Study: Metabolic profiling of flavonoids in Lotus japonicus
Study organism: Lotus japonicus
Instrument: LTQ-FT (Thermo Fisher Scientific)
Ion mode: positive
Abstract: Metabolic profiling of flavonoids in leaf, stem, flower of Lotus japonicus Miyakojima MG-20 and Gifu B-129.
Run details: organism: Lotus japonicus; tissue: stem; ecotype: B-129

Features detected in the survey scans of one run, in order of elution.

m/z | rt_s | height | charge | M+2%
505.2512 | 910 | 4.9e4 | 1 | -
527.2333 | 910 | 3.8e4 | 1 | -
275.1112 | 911 | 8.6e4 | 1 | -
573.2225 | 911 | 3.5e4 | 2 | -
322.0980 | 912 | 7.5e4 | 2 | -
252.2179 | 912 | 7.2e4 | - | -
250.2103 | 912 | 3.9e4 | - | -
284.1000 | 916 | 4.4e4 | - | -
336.1237 | 916 | 3.5e4 | - | -
424.1765 | 916 | 2.2e4 | 2 | -
320.5976 | 917 | 4.0e4 | - | -
445.2000 | 917 | 2.9e4 | 2 | -
340.0737 | 917 | 2.6e4 | - | -
320.5989 | 918 | 3.2e4 | - | -
454.1508 | 918 | 2.3e4 | - | -
453.1611 | 919 | 8.8e4 | 2 | -
284.1615 | 919 | 7.4e4 | - | -
663.1754 | 919 | 2.6e4 | - | -
396.1450 | 919 | 2.3e4 | - | -
295.2683 | 920 | 5.3e4 | - | -
267.0985 | 921 | 3.6e4 | - | -
250.2103 | 922 | 3.7e4 | - | -
345.1306 | 926 | 2.9e4 | - | -
374.1096 | 926 | 2.6e4 | - | -
250.2103 | 928 | 4.0e4 | - | -
272.1924 | 930 | 3.0e4 | - | -
285.1648 | 934 | 5.0e4 | - | -
295.1512 | 940 | 3.4e4 | 1 | -
300.1066 | 941 | 3.5e4 | - | -
267.2370 | 941 | 3.1e4 | - | -
252.2179 | 942 | 7.9e4 | 1 | -
250.2104 | 944 | 3.9e4 | - | -
422.1133 | 946 | 3.5e4 | 1 | -
372.1516 | 946 | 2.1e4 | - | -
250.2104 | 948 | 3.8e4 | - | -
267.2370 | 949 | 3.0e4 | - | -
812.9950 | 952 | 2.9e4 | 1 | -
505.3634 | 952 | 2.2e4 | - | -
814.9924 | 953 | 7.2e4 | 1 | 91
336.3121 | 953 | 4.1e4 | - | -
818.9866 | 953 | 3.7e4 | 1 | 30
478.9885 | 953 | 2.9e4 | 1 | -
354.2322 | 953 | 2.1e4 | - | -
363.2060 | 954 | 6.3e4 | 1 | 36
382.1360 | 954 | 2.2e4 | - | -
295.1512 | 957 | 4.7e4 | 1 | -
417.1522 | 957 | 3.3e4 | 1 | -
300.1065 | 958 | 4.3e4 | 1 | -
781.2650 | 958 | 3.8e4 | 1 | -
313.1883 | 958 | 2.9e4 | - | -
295.2684 | 965 | 5.9e4 | - | -
348.1303 | 968 | 2.8e4 | - | -
250.2104 | 969 | 4.1e4 | 1 | -
252.2179 | 970 | 7.8e4 | - | -
272.1924 | 972 | 3.2e4 | - | -
252.2179 | 973 | 7.9e4 | - | -
272.1924 | 983 | 3.4e4 | - | -
267.2369 | 987 | 2.6e4 | - | -
252.2179 | 988 | 8.1e4 | - | -
270.0958 | 988 | 2.8e4 | - | -
265.1404 | 989 | 6.5e4 | - | -
295.2684 | 990 | 6.1e4 | 1 | -
250.2104 | 991 | 4.3e4 | - | -
299.0749 | 991 | 2.1e4 | - | -
294.1195 | 991 | 2.1e4 | - | -
814.9925 | 993 | 6.5e4 | - | -
267.0874 | 993 | 3.2e4 | 2 | -
539.1855 | 993 | 2.8e4 | 1 | -
398.6270 | 993 | 2.7e4 | 2 | -
812.9953 | 993 | 2.4e4 | - | -
265.1404 | 994 | 1.2e5 | 1 | -
517.2029 | 994 | 1.0e5 | 1 | -
514.1944 | 994 | 5.6e4 | 2 | -
637.7481 | 994 | 4.6e4 | 2 | -
526.1777 | 994 | 3.2e4 | 2 | -
522.1805 | 994 | 2.7e4 | 2 | -
402.6242 | 994 | 2.3e4 | 2 | -
512.2475 | 994 | 2.2e4 | - | -
390.6408 | 995 | 5.5e4 | 2 | -
548.1326 | 995 | 2.5e4 | - | -
816.9895 | 996 | 5.9e4 | 1 | 60
397.0601 | 996 | 2.9e4 | 1 | -
295.2684 | 998 | 6.2e4 | - | -
272.1926 | 999 | 3.3e4 | - | -
250.2103 | 1001 | 3.7e4 | - | -
252.2179 | 1003 | 8.0e4 | - | -
250.2103 | 1004 | 3.7e4 | - | -
386.2917 | 1004 | 2.3e4 | 1 | -
250.2104 | 1008 | 3.3e4 | - | -
336.3074 | 1011 | 5.4e4 | - | -
252.2179 | 1021 | 6.3e4 | - | -
250.2104 | 1025 | 3.4e4 | - | -
347.0985 | 1033 | 7.2e4 | - | -
364.1253 | 1035 | 6.3e4 | 1 | -
252.2179 | 1035 | 8.9e4 | 1 | -
480.9859 | 1037 | 3.3e4 | - | -
295.2684 | 1039 | 6.6e4 | - | -
252.2179 | 1049 | 9.2e4 | - | -
267.2378 | 1051 | 2.4e4 | - | -
455.1779 | 1053 | 3.9e4 | 1 | -
